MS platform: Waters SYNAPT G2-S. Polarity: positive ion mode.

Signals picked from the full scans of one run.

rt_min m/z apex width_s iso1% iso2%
0.44 376.357 5.3e2 37 - -
0.44 338.686 3.8e2 41 - -
0.53 522.603 5.7e2 42 - -
0.53 693.456 4.9e2 25 - -
0.53 182.191 4.6e2 20 - -
0.53 652.413 4.4e2 37 - -
0.53 340.394 3.5e2 37 - -
0.58 431.085 5.1e2 29 - -
0.58 454.602 3.7e2 29 - -
0.58 327.077 3.6e2 41 - -
0.58 193.170 3.5e2 41 - -
0.64 523.467 6.6e2 25 - -
0.64 632.112 6.6e2 32 - -
0.72 706.121 1.1e3 20 - -
0.72 665.434 5.2e2 41 - -
0.72 410.286 5.1e2 36 - -
0.72 409.269 4.5e2 24 - -
0.72 376.929 4.2e2 44 - -
0.72 709.123 3.5e2 45 - -
0.78 815.647 1.5e3 49 - -
0.78 844.680 1.2e3 41 - -
0.78 503.105 1.1e3 44 - -
0.78 322.214 6.4e2 25 - -
0.78 459.274 5.5e2 32 - -
0.78 717.359 4.7e2 29 - -
0.78 505.103 4.7e2 41 - -
0.78 428.372 4.5e2 41 - -
0.86 614.182 8.2e2 34 - -
0.86 668.623 8.0e2 32 - -
0.86 517.346 4.7e2 33 - -
0.86 289.778 4.5e2 32 - -
0.86 393.209 4.4e2 41 - -
0.86 665.418 3.5e2 29 - -
0.92 142.036 8.8e2 54 - -
0.92 327.201 7.8e2 24 - -
0.92 487.509 7.6e2 20 - -
0.92 817.675 7.1e2 24 - -
0.92 230.150 6.0e2 41 - -
0.92 814.637 5.3e2 44 - -
0.92 212.166 4.5e2 45 - -
